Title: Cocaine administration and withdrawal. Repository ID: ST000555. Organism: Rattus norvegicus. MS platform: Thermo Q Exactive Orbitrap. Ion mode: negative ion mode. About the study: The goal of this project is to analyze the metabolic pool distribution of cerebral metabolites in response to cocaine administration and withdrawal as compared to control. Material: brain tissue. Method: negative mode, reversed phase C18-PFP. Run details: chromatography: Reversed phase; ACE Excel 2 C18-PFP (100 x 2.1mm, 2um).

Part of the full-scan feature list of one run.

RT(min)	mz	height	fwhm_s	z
1.66	436.2	9.2e3	2	-
1.66	454.2	9.0e3	2	-
1.66	677.3	7.7e3	2	1
1.66	590.0	5.9e3	2	-
1.67	137.0	1.9e4	3	-
1.67	158.2	1.8e4	2	1
1.67	619.2	1.1e4	2	1
1.67	244.2	6.7e3	2	-
1.68	192.1	3.7e4	2	1
1.68	157.1	3.4e4	2	-
1.68	164.1	2.4e4	2	-
1.68	484.9	2.0e4	4	1
1.68	421.0	1.0e4	2	1
1.68	437.2	9.9e3	2	-
1.68	350.1	9.8e3	2	1
1.68	955.2	8.0e3	3	-
1.68	484.3	5.7e3	3	-
1.69	933.3	3.8e4	2	1
1.69	175.1	1.4e4	4	-
1.69	475.2	9.4e3	2	-
1.69	174.1	6.3e3	3	-
1.70	250.1	2.2e4	2	-
1.70	269.1	1.0e4	2	-
1.71	227.1	3.0e4	2	-
1.71	259.1	2.6e4	2	-
1.71	400.1	2.0e4	2	-
1.71	635.3	9.0e3	3	1
1.71	395.2	7.6e3	2	-
1.71	160.0	2.6e4	2	-
1.71	542.1	9.5e3	2	-
1.72	739.0	1.1e4	2	1
1.72	239.1	1.0e4	2	-
1.72	156.7	9.6e3	1	-
1.72	761.2	8.5e3	2	1
1.72	229.1	6.7e3	2	-
1.72	629.1	6.6e3	5	1
1.72	270.1	6.5e3	2	1
1.72	467.0	5.8e3	2	-
1.73	238.1	1.6e4	2	-
1.73	274.1	1.2e4	2	-
1.73	263.1	8.7e3	2	-
1.73	454.2	6.1e3	4	-
1.73	244.2	5.9e3	4	-
1.74	257.1	2.3e4	2	-
1.74	256.3	1.3e4	3	-
1.74	125.0	1.2e4	2	-
1.74	281.1	1.2e4	3	-
1.74	258.1	2.0e4	2	-
1.74	267.1	1.6e4	2	-
1.74	388.1	7.2e3	2	1
1.74	854.2	6.8e3	6	-
1.75	410.2	3.9e4	2	1
1.75	400.1	1.9e4	2	1
1.76	383.1	2.0e4	2	1
1.76	549.2	9.7e3	3	-
1.76	469.3	8.4e3	3	-
1.76	362.2	6.9e3	2	-
1.76	419.2	6.1e3	3	-
1.77	131.1	2.7e4	2	-
1.77	562.2	1.1e4	2	-
1.77	261.2	5.7e3	2	-
1.78	279.1	5.3e4	2	1
1.78	313.1	3.7e4	2	-
1.78	267.1	2.1e4	2	-
1.78	542.0	1.9e4	2	1
1.78	544.0	9.3e3	2	-
1.78	531.2	6.4e3	3	-
1.78	187.1	5.7e3	2	-
1.79	257.0	3.8e4	2	-
1.79	252.1	3.3e4	2	1
1.80	545.0	1.1e4	2	1
1.81	661.8	2.5e4	1	1
1.81	684.2	1.3e4	2	1
1.81	999.2	5.8e3	3	-
1.81	202.0	4.6e4	2	1
1.81	130.1	2.6e4	3	-
1.81	977.0	2.5e4	2	1
1.81	190.0	1.6e4	2	1
1.81	593.3	9.4e3	2	-
1.82	607.2	4.7e4	2	1
1.82	609.3	2.9e4	2	1
1.82	922.2	1.2e4	3	1
1.82	522.2	1.2e4	2	-
1.82	390.1	1.0e4	3	-
1.82	837.1	7.7e3	2	-
1.82	551.1	6.8e3	2	-
1.82	705.1	6.6e3	4	1
1.82	232.2	6.4e3	2	-
1.83	395.2	1.5e4	2	1
1.83	574.1	6.7e3	2	-
1.84	419.2	1.4e4	2	-
1.85	243.1	5.1e4	2	1
1.85	153.1	1.1e4	2	-
1.85	443.2	1.5e4	2	-
1.85	240.1	1.0e4	2	-
1.85	187.1	9.6e3	2	-
1.85	444.2	8.4e3	3	-
1.85	759.2	6.8e3	2	-
1.86	436.2	2.2e4	3	1
1.86	341.1	9.3e3	2	1
